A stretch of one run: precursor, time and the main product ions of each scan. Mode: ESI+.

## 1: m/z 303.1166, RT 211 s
strong (>30%): 137.0605
medium (5-30%): 303.1161 225.1122 273.1108 241.0822 243.1254 274.0897 174.0694 138.0618 255.0608 248.1410 224.0809 150.0615 214.1038 293.1123 121.0630 261.1229 183.1548 136.1192 165.0719 176.7951 121.0389

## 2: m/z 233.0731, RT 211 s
strong (>30%): 174.0773 141.0155 208.9054 211.0685 219.0448 147.0415 165.0335 192.0657 222.1011 221.0701 167.0467 190.9530 193.0738 210.1009 214.0659 206.0330 170.9535 187.0486 195.0339 145.9502 169.9764 157.0305

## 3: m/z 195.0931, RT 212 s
strong (>30%): 195.0962 136.0726 100.0074 171.0550 94.0656 105.0716 154.0767 179.9743 173.0992
medium (5-30%): 178.0066 113.0580 167.0750 173.0756 136.1122 155.0714 178.0942 143.9996 138.0650 149.1268 184.8340 136.1424 101.0570

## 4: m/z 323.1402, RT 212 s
strong (>30%): 321.1760 219.0212 280.2125 170.1165 316.8098 172.0638 123.0816 290.0760 168.1081 220.0415 263.0948 181.0518 99.0404 121.0345 220.8807 245.1902 254.0732 277.0101 239.1508 109.0646 277.0631 281.1096

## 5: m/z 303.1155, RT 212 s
strong (>30%): 137.0596
medium (5-30%): 284.1542 283.1488 249.1892 185.0938 273.1579 198.0556 212.8911 149.0582 181.0599 171.0992 151.0407 225.0502 228.1329 253.0748 251.1819 133.0966 182.0548 272.7568 175.0780 212.0845 123.1170

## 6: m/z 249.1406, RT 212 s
strong (>30%): 181.0840 166.0449 202.0784 225.0681 221.1263 203.0641 136.0495 242.9174 180.0811 98.9750 136.0729 226.0515 111.0753 240.1491 151.1092 177.1605 95.0856 171.1200 194.0706 128.0638 185.0505 207.0197

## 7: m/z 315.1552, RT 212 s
strong (>30%): 169.0864 211.0741 225.0914 222.1278 235.0413 279.1415 199.0596 237.0899 133.0627 155.0887 263.9186 99.0364 184.0771 171.1356 219.0801 215.0687 213.1554 280.1615 207.1687 155.1060 167.0833 283.0943

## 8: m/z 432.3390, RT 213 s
strong (>30%): 432.3454
medium (5-30%): 415.8703 430.4995 189.0901 155.0689 430.1692 430.2187 129.1246 358.1642 213.7719 408.1380 133.0874 179.1049 221.1352 227.1690 373.2159 413.2415 166.0834 375.6768 161.0462 89.0574 111.0817

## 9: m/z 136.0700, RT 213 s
strong (>30%): 136.0739 122.0344 76.9038

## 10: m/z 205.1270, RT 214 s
strong (>30%): 154.0248 194.0484 147.0487 151.1068 178.1163 182.0629 181.0840 185.0884 151.9937 115.0539 125.0613 154.0791 193.1014 149.0976 184.9910 167.0801 172.0586 159.0019 189.0463

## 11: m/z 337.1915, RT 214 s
strong (>30%): 335.1822 331.1381 193.1429 96.0858 86.0923 205.0942 251.0747 147.0849 317.1288 239.2247 315.1541 321.2078 215.0308 275.1285 151.1104 323.1432 249.1138 291.1176 205.1626 279.1907 126.0984 143.9351

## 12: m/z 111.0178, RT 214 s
strong (>30%): 88.0199 100.0107 102.0337 79.0152 97.0049 98.0072 101.0270 97.0297 101.0910
medium (5-30%): 101.1291 97.0912 108.1251 101.8589

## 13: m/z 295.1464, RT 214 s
strong (>30%): 295.1502 121.1046 293.1348 207.0283 293.1961 114.0251 97.0265 157.1078 149.0587 219.1390 123.1109 177.1313 237.1422 116.0659 123.0397 191.1345 107.0866 145.0500 195.0970 251.1062 111.0880 249.1987

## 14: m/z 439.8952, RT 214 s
strong (>30%): 144.0782 437.9004 421.2543 437.2192 438.2543 437.2502 166.0886 438.2419 177.1112 431.8964 396.0276 317.2528 268.1158 418.7011 89.0589 417.8260 233.1807 425.2547 287.1750 299.1454 125.0947 438.2270

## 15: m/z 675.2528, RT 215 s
strong (>30%): 151.0382 313.0923 181.0485
medium (5-30%): 169.0453 287.1582 152.0408 327.1539 645.7092 221.1186 388.0638 664.7109 314.0938 127.0401 606.3105 672.3680 661.8763 133.0622 295.0831 320.1487 492.0744 125.0592 332.1386

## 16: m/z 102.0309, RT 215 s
strong (>30%): 88.0218 79.0163 97.0285
medium (5-30%): 91.0329 96.9893 88.1096

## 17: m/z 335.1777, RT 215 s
strong (>30%): 335.1810 333.1731
medium (5-30%): 330.4034 285.1685 329.2324 239.0894 307.1815 267.8227 314.1164 331.1600 123.1148 239.1501 313.1119 295.1454 283.0885 113.0708 245.0346 295.0223 110.0709 251.1253 273.1120 223.1524

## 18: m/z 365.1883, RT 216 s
strong (>30%): 365.1861 363.1779 233.1899 329.1963 109.1000 329.1385 136.0705 203.0671 167.0673 295.0941 251.1203 255.0895 363.2067 154.0891 183.1037 312.0949 263.0530 321.1073 194.1208 216.1297 237.0259 300.1343

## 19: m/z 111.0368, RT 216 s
strong (>30%): 109.0148 91.0082 100.0078 99.0144 97.0304 100.0333 87.0015 88.0199
medium (5-30%): 96.8658 99.9557 102.1062 99.0622

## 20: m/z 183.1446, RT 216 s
strong (>30%): 156.1364 183.1443 139.1076 125.0502 100.0193 159.0698 173.0888 112.0130 147.0126 97.9915 160.0326 165.0540 180.0251 97.0655 147.1163 138.1282 160.9782 124.0286 136.0450 163.1088 121.1028 159.9772

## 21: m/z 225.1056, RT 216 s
strong (>30%): 127.1107 161.9670 207.1387 185.0804 165.0921 127.0726 190.0932 201.0959 88.0255 167.0648 203.0756 214.1068 184.9842 137.0543 191.0989
medium (5-30%): 99.0424 91.0481 119.0829 139.0138 153.0729 99.0068 204.1036

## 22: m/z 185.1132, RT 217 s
strong (>30%): 121.1031 163.1155 154.9525 174.0826 127.9761 161.0817 85.0265 133.0967 143.9997 181.0520 172.8323 165.0771 181.1273 93.0665 143.9400 115.1180 139.1109 105.0717 127.0905 140.1118 142.9769 145.9720

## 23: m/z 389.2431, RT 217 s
strong (>30%): 387.1988 367.1316
medium (5-30%): 342.2618 195.1118 214.1097 167.0662 307.9075 341.2500 95.0837 311.1113 154.0668 185.0831 223.1108 181.1297 149.0223 383.1123 138.1236 344.2160 163.0555 279.0280 160.1132 247.1358

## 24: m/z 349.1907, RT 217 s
strong (>30%): 273.1779 209.0235 81.0799 290.0830 182.0335 320.1095 316.0666 262.1339 273.0923 288.0730 259.0880 262.1113 125.0948 173.0941 179.0917 189.1285 211.1322 308.1311 331.2071 123.1128 217.1257 305.6660

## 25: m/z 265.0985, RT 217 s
strong (>30%): 265.1020 176.0999 234.1122 212.0325 221.1087 171.0577 221.1324 214.2029 247.1327 261.1037 117.1405 177.0202 238.0351 166.0527 123.0407 231.0976 263.1273 193.0517 207.0886 141.0534 189.1479 213.0800

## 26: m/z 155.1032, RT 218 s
strong (>30%): 155.1061 137.0965 109.0999 95.0844
medium (5-30%): 127.1087 99.0790 131.0336 100.0810 119.0854 119.0437 152.0625 110.1011 110.0417 91.0469 136.0542 96.0898 138.0954 113.0588 93.0720 95.0459 113.0877 139.9987

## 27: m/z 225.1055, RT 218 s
strong (>30%): 179.0410 193.0510 127.0749 167.0699 178.0544 181.0867 185.1183 149.1462 184.9840 179.1529 178.9984 206.1016 123.0375 186.1867 203.9955 123.0817 126.9671 147.0874 185.0749 127.9704 166.9798 116.9704

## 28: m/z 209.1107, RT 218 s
strong (>30%): 133.1012 109.1015 121.1025 161.0690 145.0596 163.1444 139.1147 91.0556 149.0612 151.1127 99.0523 93.0722 137.0916 175.1477 149.1292 191.1043 196.0999 123.9687 165.1691 135.1196 111.1132 134.1036

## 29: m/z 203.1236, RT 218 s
strong (>30%): 203.1222 185.1179 107.0249 115.0027 134.0535 133.0439 171.0692 106.9981 149.0947 192.0905 143.9614 145.9551 174.0852 178.9851 107.0825 190.1096 117.9564
medium (5-30%): 125.9398 116.9467 139.1147 156.9881 178.1155

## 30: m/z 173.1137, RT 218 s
strong (>30%): 137.0929 132.0052 109.0990 95.0856 155.1062 93.0757 157.1104 113.0956 119.0850 150.0107 106.0204 151.0065 173.1158 97.9875 115.0411 139.9870 110.1085 134.0766 144.0068 156.1103 154.1236
medium (5-30%): 101.0670

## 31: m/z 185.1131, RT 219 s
strong (>30%): 163.1148 166.0912 112.9882 157.9097 156.0470 162.9690 123.1170 126.9671 155.1061 143.9582 145.1047 125.0591 131.9694 181.1242 122.1055 143.0668 149.0927 113.0602 119.9793 167.1084 161.9732 109.0626

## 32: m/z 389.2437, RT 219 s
strong (>30%): 317.1167 217.1057 387.2320 387.1622 347.2427 311.2549 153.0530 224.1374 128.1178 219.1036 373.1801 201.1598 143.0910 86.0941 332.1709 336.7242 371.1034 207.0254 335.1010 372.9159 136.1168 184.0500

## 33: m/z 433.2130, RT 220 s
strong (>30%): 307.1706 107.0471 349.1764 133.0654 86.0942 361.1832
medium (5-30%): 131.0477 433.2140 308.1703 173.0602 159.0811 149.0544 227.1179 147.0815 173.0996 350.1781 379.1855 133.0506 259.0557 305.1495 185.0569 187.0702

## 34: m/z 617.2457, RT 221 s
strong (>30%): 615.2444 615.4894
medium (5-30%): 317.1111 442.1583 318.1149 455.1953 177.0864 311.1419 614.2332 107.0475 468.1523 275.0706 375.1333 547.2701 271.0918 573.4155 614.7420 331.1780 349.2077 358.6768 250.0761 401.1586

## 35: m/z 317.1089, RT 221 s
strong (>30%): 317.1133 209.0407 107.0478 155.0268 194.0374 106.8705 260.1015 277.0930 176.0338 230.0942 298.1722 123.0353 158.0172 261.0908 123.0848 185.0368 123.1148 227.0611
medium (5-30%): 149.0612 202.1105 109.0563 177.0069

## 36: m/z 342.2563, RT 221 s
strong (>30%): 123.1149 259.1456 336.2170 265.1229 229.1075 287.1644 158.1549
medium (5-30%): 247.0763 163.0738 216.1647 93.0799 159.0597 159.1199 140.1393 166.0604 114.0846 99.0781 151.1044 183.1037 219.1568 323.1755 95.0468

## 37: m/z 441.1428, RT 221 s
strong (>30%): 439.2585 267.1099 421.2483 195.0617
medium (5-30%): 114.0782 199.1018 356.1333 233.0714 260.1365 391.7579 163.0326 229.1080 271.1749 393.4338 323.0467 163.0732 225.1309 146.0922 316.1125 333.0241 117.0888 213.0858

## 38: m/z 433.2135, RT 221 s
strong (>30%): 431.2281 307.1682 107.0517 349.1832 433.2175
medium (5-30%): 283.1688 131.0492 197.0990 293.2134 317.1111 308.1754 343.1659 361.1786 125.0591 147.0814 293.1382 245.0719 189.0820 227.0761 252.0786 426.7172 217.1168

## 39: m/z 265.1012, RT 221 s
strong (>30%): 173.0598 205.0825 190.0639 235.0945
medium (5-30%): 143.0864 195.0645 163.1139 115.0539 99.0068 265.1031 198.0361 256.0917 145.0591 97.0618 151.0738 218.1033 248.1003 189.0902 203.1011 244.1070 203.0626 117.0745

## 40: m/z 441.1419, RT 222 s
strong (>30%): 439.2611 335.1668 273.1712 285.1281 383.2057 347.1318 115.0454 267.0286 303.0826 167.0879 422.2578 210.1125 398.8846 194.9617 215.1652 353.1051 407.1953 107.0475 319.2021 321.1394 202.1039 367.2459

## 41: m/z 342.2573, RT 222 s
strong (>30%): 182.0522 185.1218 225.0025 220.0504 187.1139 125.0947 219.0802 277.0798 163.0682 184.0610 129.0500 300.1516 114.0889 139.0748 199.1889 237.2036 244.9193 171.1045 167.0776 236.9248 154.9921 133.9960

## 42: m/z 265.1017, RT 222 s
strong (>30%): 205.0829 190.0639 173.0578 265.1056 130.0672 185.1291 172.0769 191.0713 175.0740 108.0879 195.1062 217.0882 218.0818 179.0650 167.1033 109.0660 132.0883 221.0998 202.0671 218.9977 228.1240 155.0863

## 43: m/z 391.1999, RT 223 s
strong (>30%): 391.2054
medium (5-30%): 389.2562 227.1241 245.1349 101.0587 246.1460 283.0952 121.0981 152.0527 353.1848 315.1260 317.1076 347.8144 179.0783 221.1382 244.1754 155.1012 199.1187 217.0875 282.0534 341.6949 372.1992

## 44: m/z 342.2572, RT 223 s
strong (>30%): 123.1175 263.1302 228.1509 255.1274 107.0495 172.0924 241.2081 279.1440 140.1447 298.1926 217.0638 302.0558 167.1112 169.0176 234.1633 123.0794 147.1138 203.1321 254.1175 283.0849 291.1005 210.0316

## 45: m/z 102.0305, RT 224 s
strong (>30%): 88.0227 79.0174 97.0299
medium (5-30%): 89.0235 75.0079 100.0332 80.0170 91.0214 87.9172 80.0419 84.9621 88.0889
weak (<5%): 94.8994 100.0173 99.8780

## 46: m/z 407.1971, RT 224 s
strong (>30%): 251.1297 254.1429 391.0134 215.0745 385.1168 405.2329 209.0785 175.0896 371.2421 388.2124 93.0280 311.0793 205.1226 164.0735 200.0886 391.1945 389.1874 405.2737 144.0664 89.0592 323.1359 382.1075

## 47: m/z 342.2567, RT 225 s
strong (>30%): 140.1437 243.0570 243.1004 123.1144 180.1077 93.0683 225.1248 109.0604 191.1868 193.1235 325.2092 334.1799 181.0438 281.0660 320.1805 163.0738 323.1849 106.0593 211.1031 95.0817 97.1010 159.1651

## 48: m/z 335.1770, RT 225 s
strong (>30%): 333.1707 223.0958 287.1513 299.0387 325.1282 184.9422 295.2238 333.1293 255.1147 171.1070 217.0434 265.1162 260.1107 113.0686 270.1237 274.1752 288.1436 300.1652 317.1169 205.0485 291.1005 170.1217

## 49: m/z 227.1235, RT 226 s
strong (>30%): 163.1117 209.1195 181.1194 135.1147 210.1037 124.0306 210.1391 136.1818 108.0174
medium (5-30%): 95.0836 186.0725 217.0785 189.0489 171.1095 219.9233 99.0423 139.1146 140.0410 215.0861 181.0547 165.0857 186.0942

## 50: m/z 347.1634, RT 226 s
strong (>30%): 201.1121 129.0511
medium (5-30%): 311.2217 147.0664 101.0620 111.0434 329.1683 123.0794 198.1480 276.1494 192.1400 189.0872 263.1140 184.1040 313.8621 112.0423 121.1089 181.0539 305.1405 141.0887 327.0976 179.1074

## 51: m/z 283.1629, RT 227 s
strong (>30%): 107.0506 283.1655 189.1255 176.1023 161.0916 267.1682 160.0677 202.0669
medium (5-30%): 165.1357 156.1065 194.0206 122.0702 107.0845 138.0953 276.1489 230.1211 233.1137 207.0167 212.9810 228.9994 264.0996 264.1222

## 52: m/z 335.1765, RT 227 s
strong (>30%): 333.1692 314.1231 326.1840 317.1114 135.0808 181.1214 113.0643 88.0366 304.1088 313.0587 262.8300 140.9847 167.0440 173.1305 239.0953 144.1094 228.1358 260.1010 217.1019 282.2349 171.1017 264.8861

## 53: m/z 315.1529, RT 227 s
strong (>30%): 107.0478 133.0643 298.1513 177.0897
medium (5-30%): 253.1159 179.1501 279.1562 137.0565 145.0451 180.0089 227.1209 313.2228 304.2060 97.0715 169.0823 256.0341 149.0589 277.1184 133.1034 112.0866 297.1143 106.0367

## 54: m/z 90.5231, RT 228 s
strong (>30%): 79.0163 88.0233
medium (5-30%): 88.0022 87.9806 79.8888 79.0531

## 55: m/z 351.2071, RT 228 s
strong (>30%): 349.2007 333.2121 203.1122 320.0343 334.7112 311.0653 273.0755 288.1300 139.1099 145.1026 161.0942 327.1156 123.0396 112.0444 201.1203 190.1177 187.0375 268.1156 256.0947 342.2098 349.1107 109.0999

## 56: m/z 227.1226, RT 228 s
strong (>30%): 163.1103 209.1164 181.1227 181.0518 176.0786 155.0672 145.9525 127.9714 185.0450 137.0472 209.1671 144.9564 181.9742 170.0178 211.1579 121.1002 99.0720 185.0963 186.9492 208.0862 199.0736 214.0978

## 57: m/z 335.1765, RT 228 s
strong (>30%): 335.1813
medium (5-30%): 210.1613 252.9607 243.1034 218.1001 292.0894 235.1724 221.0995 303.1170 171.0939 290.1640 85.0447 326.1480 95.0894 107.0865 295.1006 244.1503 122.0372 246.0728 269.2607 230.1272 261.1002

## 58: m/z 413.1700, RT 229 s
strong (>30%): 411.2334 411.1855 327.1521 279.1909 252.1356 274.1985 367.2155 241.1373 302.1203 81.0655 271.0635 296.0899 317.6644 330.1106 370.1083 167.1137 177.1156 213.0713 216.1443 359.9672 129.0523 360.2769

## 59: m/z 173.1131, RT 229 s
strong (>30%): 155.1063
medium (5-30%): 95.0870 132.0027 150.0178 119.0829 93.0682 152.0552 104.0074 91.0538 137.0975 113.0919 156.1340 132.0334 127.1085 99.0821 90.9076 109.0990 157.1154 156.1070 101.0591 96.9932 85.0595

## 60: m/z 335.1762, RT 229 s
strong (>30%): 140.0200 137.0916 145.0596 319.1524 333.1648 182.1946 206.0760 265.1683 168.0489 190.1262 317.1360 319.2769 202.1003 236.1443 179.0757 251.0654 273.1252 155.1037 249.1423 277.1726 294.0762 320.1594

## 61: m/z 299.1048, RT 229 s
strong (>30%): 211.0612 185.0876 279.1177 229.0768 96.0917 241.8146 297.1709 79.0179 143.1031 278.0779 230.0701 239.2347 255.1531 203.0841 173.0836 203.1267 263.0627 111.0797 227.0822 256.1237 123.0486 213.1178

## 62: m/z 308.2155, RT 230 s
strong (>30%): 290.2137 262.2130 283.1622 264.1678 195.0979 181.0493 247.1546 230.1788 236.1351 282.2219 300.1999 306.0280 188.0762 299.1835 207.1201 289.1386 222.1042 248.1349 263.2209 177.1818 219.1009 283.9867

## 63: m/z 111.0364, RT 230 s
strong (>30%): 105.0472 88.0031 79.0161 87.0126 111.0377 87.9826 97.0069 109.0335 88.0221 101.0091 97.0305 88.9973 91.0120 101.1331

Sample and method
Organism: Homo sapiens
Instrument: maXis
Material: hand skin swab
Method: maXis Impact, ESI positive
Time: 4 months after first collection (Time2)
Extract: ethanol-water (1:1)
Project: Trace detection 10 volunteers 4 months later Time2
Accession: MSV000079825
